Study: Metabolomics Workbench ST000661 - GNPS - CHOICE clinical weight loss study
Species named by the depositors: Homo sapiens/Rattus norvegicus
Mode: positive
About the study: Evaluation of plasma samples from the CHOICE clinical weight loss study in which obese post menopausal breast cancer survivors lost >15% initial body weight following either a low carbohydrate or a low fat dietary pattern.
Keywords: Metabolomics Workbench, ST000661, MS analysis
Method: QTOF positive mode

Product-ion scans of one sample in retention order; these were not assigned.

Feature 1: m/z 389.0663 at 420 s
116.969:329
134.980:39
152.988:18
195.036:999
371.054:178
389.064:49

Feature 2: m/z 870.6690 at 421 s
184.073:126
687.535:15
811.529:13
812.616:999
870.666:170

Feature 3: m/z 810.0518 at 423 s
125.000:10
184.073:999
185.075:58
626.506:10
808.029:85

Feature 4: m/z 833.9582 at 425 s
146.980:59
184.073:999
185.077:144
186.084:89
187.077:67
649.508:125
650.513:411
650.543:42
774.514:490
774.544:91
812.618:682
812.652:419
813.581:93
813.626:469

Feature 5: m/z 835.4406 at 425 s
125.000:24
166.068:25
184.074:999
185.076:99
506.366:40
652.532:182
776.525:101

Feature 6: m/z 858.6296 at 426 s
146.983:39
184.074:37
515.252:25
653.555:115
675.532:965
799.525:999
855.910:40

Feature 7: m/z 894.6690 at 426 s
184.074:119
675.534:31
799.515:22
833.923:21
836.614:999
894.670:144

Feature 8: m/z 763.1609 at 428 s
86.098:24
125.000:51
184.074:999
760.181:31

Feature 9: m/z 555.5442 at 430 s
253.270:57
254.276:36
264.268:155
265.273:410
266.278:288
267.277:98
283.281:45
284.287:71
507.529:27
517.522:42
519.523:88
535.517:39
535.542:21
535.845:42
536.533:35
537.535:999
537.580:21
555.541:149

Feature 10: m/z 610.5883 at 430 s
59.064:467
264.266:39
282.285:20
311.257:26
311.287:17
312.256:105
313.269:30
338.275:59
339.281:22
369.357:85
534.527:50
552.523:34
575.491:185
575.512:17
593.508:53
610.588:999

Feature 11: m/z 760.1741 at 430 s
125.001:35
184.074:999

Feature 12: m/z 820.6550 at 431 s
184.074:285
637.547:18
679.569:12
761.533:27
762.599:999

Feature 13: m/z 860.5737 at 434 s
146.982:63
184.074:249
524.369:35
655.565:115
677.549:941
788.618:257
801.541:999

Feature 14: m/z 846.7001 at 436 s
184.074:186
786.112:11
788.617:999
838.631:26

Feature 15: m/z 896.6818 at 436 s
184.075:128
599.511:40
811.604:13
838.176:11
838.631:999
838.717:11
879.770:16
896.685:166

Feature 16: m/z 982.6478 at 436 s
184.074:119
786.105:12
788.616:999
982.649:183

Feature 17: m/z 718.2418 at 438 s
123.116:28
133.100:33
133.118:20
161.124:22
161.136:11
163.169:32
184.079:38
263.229:28
263.240:115
337.273:999
599.492:318

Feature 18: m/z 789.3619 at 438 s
125.001:37
184.074:999
185.077:125
787.112:50

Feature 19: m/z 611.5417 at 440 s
59.065:6
79.059:33
97.066:22
119.085:12
133.104:8
161.135:37
289.292:37
307.301:178
337.270:54
593.528:54
611.538:999

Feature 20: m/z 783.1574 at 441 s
86.108:151
184.073:999
264.272:398
389.303:402
641.567:310
764.623:338
764.646:338

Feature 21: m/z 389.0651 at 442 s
116.969:329
134.979:45
152.990:20
195.037:999
329.010:15
371.055:231
389.066:50

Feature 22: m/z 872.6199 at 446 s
184.073:141
575.500:54
599.506:32
601.529:11
649.520:17
689.550:63
813.480:18
813.539:91
813.604:14
814.632:999
855.733:17
869.865:11
872.619:891

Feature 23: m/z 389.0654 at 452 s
114.953:10
116.969:327
134.979:52
152.989:20
195.036:999
329.007:13
371.056:156
389.066:41

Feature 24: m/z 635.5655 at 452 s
81.072:26
203.180:58
239.238:28
246.234:49
257.250:33
258.247:46
260.255:38
269.226:66
270.230:101
287.235:109
288.237:139
313.275:999
314.277:801
361.277:148
362.280:223
502.395:23
600.505:282
618.515:450

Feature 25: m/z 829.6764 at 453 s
184.073:141
769.567:5
770.487:12
811.659:16
821.640:11
822.650:7
829.666:999

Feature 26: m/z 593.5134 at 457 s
81.072:35
163.146:15
245.221:104
263.233:159
265.256:13
313.275:765
337.282:501
339.285:51
575.504:999
575.555:73
593.510:915

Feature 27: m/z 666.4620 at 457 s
385.145:22
385.176:8
386.155:13
440.207:30
441.211:34
441.229:30
442.197:8
442.214:15
496.270:58
497.276:169
498.274:140
552.327:34
553.335:126
554.334:219
608.432:13
609.397:73
610.401:307
666.464:999

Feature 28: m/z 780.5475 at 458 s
294.316:29
307.299:24
358.310:14
389.306:999
392.293:405
466.333:19
512.314:58
639.571:263
762.580:26
778.096:11

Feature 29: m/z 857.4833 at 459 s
116.969:53
125.001:15
184.075:103
195.036:757
754.557:8
795.693:10
813.692:21
857.482:999

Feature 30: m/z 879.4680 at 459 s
184.075:19
217.018:67
217.033:18
683.256:19
685.438:999
790.639:30
819.546:20
849.120:35
879.460:633

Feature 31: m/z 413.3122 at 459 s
136.929:36
148.888:56
162.947:177
219.018:68
222.019:46
232.985:468
240.036:72
264.264:50
293.002:515
293.030:79
311.028:245
404.304:186
413.311:999

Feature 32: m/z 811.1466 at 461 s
86.100:33
124.996:16
146.980:26
184.073:341
184.092:48
626.583:999
627.584:228
627.611:113
750.575:849
751.578:634
751.611:213
808.056:60

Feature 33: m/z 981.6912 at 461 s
184.073:150
787.596:14
787.667:999
788.149:17
981.700:205

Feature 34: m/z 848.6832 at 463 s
184.073:179
575.501:11
788.137:12
790.632:999

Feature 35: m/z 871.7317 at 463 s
184.073:183
790.627:40
811.655:26
812.564:25
812.638:11
813.611:18
813.682:999
813.764:12
871.741:129

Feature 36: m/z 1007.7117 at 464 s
184.073:113
795.678:15
811.096:12
812.613:17
813.615:40
813.683:999
1007.710:226

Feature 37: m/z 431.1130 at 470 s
116.969:192
134.981:39
152.991:22
195.035:702
195.948:12
236.997:10
237.083:999
431.114:45

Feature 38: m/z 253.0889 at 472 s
59.065:432
88.939:24
114.953:29
116.969:721
134.979:68
152.989:34
195.036:999
253.090:99

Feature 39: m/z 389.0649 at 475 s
116.969:320
134.979:45
152.989:22
195.036:999
329.009:13
371.056:159
389.064:44

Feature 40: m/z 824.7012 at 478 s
184.073:47
640.599:103
641.603:488
683.595:21
764.590:124
765.595:999
822.059:51

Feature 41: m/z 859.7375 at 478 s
184.073:300
600.608:18
619.632:23
640.599:25
641.602:208
676.536:91
683.591:11
763.494:11
764.587:11
765.591:238
783.672:14
799.527:39
800.526:110
800.680:12
801.686:999
824.667:58
824.687:34
859.732:227

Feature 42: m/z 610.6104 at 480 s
59.067:69
221.086:44
313.276:361
337.274:847
575.505:999

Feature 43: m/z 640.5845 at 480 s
135.115:14
165.091:40
195.034:132
265.249:22
266.257:16
339.288:347
340.293:693
341.293:375
429.379:55
603.522:26
603.612:13
604.534:47
604.557:15
605.540:999
623.537:49
623.561:86
638.587:13
640.583:901

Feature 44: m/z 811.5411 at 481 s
184.073:721
185.076:93
217.019:422
262.253:32
613.612:28
617.181:56
617.509:999
628.536:29
630.615:25
631.624:121
649.641:24
793.677:233
809.021:30
811.536:241

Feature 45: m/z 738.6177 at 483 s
135.122:54
147.119:40
149.137:27
215.183:32
233.228:27
259.250:29
335.223:45
369.354:511
370.357:43
439.295:60
439.344:74
465.336:62
467.374:29
493.394:88
577.519:258
605.564:33
703.571:92
738.614:999

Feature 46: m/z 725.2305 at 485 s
59.062:62
59.072:12
59.083:50
449.007:222
531.006:149
621.037:523
642.993:259
665.000:999
665.032:83
725.237:645

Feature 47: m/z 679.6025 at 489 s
59.063:998
59.067:594
264.267:603
381.307:724
382.298:484
408.324:999
574.505:296

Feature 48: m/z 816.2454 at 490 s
86.099:17
125.000:48
166.063:10
184.074:999
797.692:63
813.122:23
813.164:16

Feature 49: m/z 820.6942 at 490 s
125.000:29
184.073:999
185.075:299
186.080:372
187.079:48
356.282:48
521.469:44
523.470:132
523.510:117
547.397:30
547.463:68
575.500:89
637.638:65
761.629:274
762.591:106
815.687:165
818.086:165

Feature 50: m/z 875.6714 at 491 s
184.073:145
185.078:45
529.850:38
575.497:66
578.534:37
601.511:49
602.520:54
614.646:41
654.618:878
778.608:999
816.129:52
816.588:31
816.707:184
817.706:919
837.687:933
845.665:393
858.763:35
875.672:964

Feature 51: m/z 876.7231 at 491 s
184.073:999
576.507:97
577.516:442
578.520:73
579.531:102
603.537:370
654.606:93
655.634:78
778.600:97
779.623:116
780.613:82
796.603:77
818.665:458
818.705:806
837.681:339
838.693:424
839.690:142
846.670:512

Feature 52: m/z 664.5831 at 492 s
97.099:25
165.087:16
165.093:40
219.174:19
263.234:15
319.260:34
325.232:23
337.274:188
339.290:199
339.314:70
365.306:107
367.316:183
367.331:96
552.342:155
629.550:999
629.603:47
647.568:320
664.579:635

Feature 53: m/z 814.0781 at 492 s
125.004:16
184.072:999

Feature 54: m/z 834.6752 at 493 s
184.073:63
264.268:5
392.393:15
518.865:7
614.624:39
632.632:67
693.613:7
768.552:5
794.581:9
805.143:51
831.982:9
832.017:7
832.063:9
834.674:999

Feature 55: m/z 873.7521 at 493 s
184.073:197
575.495:11
576.506:25
797.687:13
815.699:999
873.759:176

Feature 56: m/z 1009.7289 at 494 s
184.073:117
813.130:11
815.701:999
1009.728:253

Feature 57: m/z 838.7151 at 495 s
654.616:78
655.620:490
778.609:112
779.612:999
836.030:48

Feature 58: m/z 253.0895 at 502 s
59.064:454
88.938:32
114.951:32
116.969:752
134.979:56
152.990:37
195.037:999
253.091:110

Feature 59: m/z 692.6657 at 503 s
59.063:104
59.072:28
262.256:40
264.270:150
692.664:999

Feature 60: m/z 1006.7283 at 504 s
116.969:20
195.036:215
282.281:47
310.310:19
599.505:12
627.537:61
632.619:20
632.644:23
671.628:13
794.685:125
811.603:31
812.606:62
812.629:18
812.665:15
946.648:20
946.698:12
989.747:19
1006.729:999

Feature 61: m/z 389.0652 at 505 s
116.969:315
134.979:50
152.990:23
195.036:999
329.007:18
371.054:162
389.065:51

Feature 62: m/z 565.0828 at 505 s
116.969:39
195.036:273
237.086:11
268.952:37
294.999:18
310.997:65
329.009:145
353.046:24
369.882:19
371.054:999
565.080:84

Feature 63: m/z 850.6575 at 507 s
184.074:149
195.034:67
239.235:48
551.504:344
551.533:62
553.516:70
576.504:62
576.520:77
577.520:999
579.518:74
605.475:45
605.548:115
656.625:107
656.653:52
790.556:80
791.585:189
815.669:158
847.992:43

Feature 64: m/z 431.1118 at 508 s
116.969:179
134.979:33
152.989:18
195.036:645
237.084:999
431.110:70

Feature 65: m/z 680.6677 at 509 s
59.064:156
264.266:40
381.300:66
383.318:198
407.315:226
409.331:77
409.353:31
495.267:32
575.501:212
575.528:62
604.607:30
607.396:38
644.641:23
662.649:57
663.467:46
670.591:35
670.625:94
680.664:999

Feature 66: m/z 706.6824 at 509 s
59.064:136
264.271:16
407.324:25
409.338:20
601.526:54
630.612:30
689.589:11
704.422:11
704.517:15
706.682:999

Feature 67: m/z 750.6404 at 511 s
147.120:7
149.135:7
161.134:6
163.148:10
175.150:6
282.282:62
308.299:5
319.238:11
359.218:63
369.353:168
396.372:12
609.561:11
715.570:12
727.569:217
750.638:999

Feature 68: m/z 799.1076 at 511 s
217.018:534
393.038:21
409.767:15
411.046:999
587.050:190
604.055:28
605.073:361
781.074:118
799.099:212

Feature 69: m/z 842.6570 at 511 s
116.973:52
176.039:32
184.074:367
195.036:999
545.432:56
545.456:56
648.530:20
657.587:41
795.548:67

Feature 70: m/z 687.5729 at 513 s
81.071:13
123.120:13
135.116:23
147.119:19
179.105:12
187.148:15
189.170:15
203.181:18
233.230:11
243.212:17
273.269:10
287.273:15
301.219:17
319.230:132
367.330:16
369.352:386
669.561:63
687.571:999

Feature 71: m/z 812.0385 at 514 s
184.073:38
339.882:27
353.041:19
441.987:134
442.025:10
515.902:60
533.916:27
616.039:12
618.004:999
618.087:17
812.033:292

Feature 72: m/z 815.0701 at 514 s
146.871:13
232.988:11
324.917:30
340.916:21
366.944:19
427.013:524
445.024:54
445.042:15
516.915:23
545.031:10
603.028:999
617.987:11
621.038:873
634.647:14
652.660:64
797.057:759
815.071:369

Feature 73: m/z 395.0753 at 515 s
98.939:63
116.969:23
140.986:196
158.997:40
201.044:999
201.080:23
219.055:59
232.987:24
233.988:41
395.074:727

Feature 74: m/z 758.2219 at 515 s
147.065:16
207.032:14
221.084:29
266.998:9
281.051:150
295.104:10
299.061:7
324.987:5
326.967:11
341.019:77
355.071:53
400.982:5
415.036:66
429.090:80
503.108:128
755.821:17
758.221:999
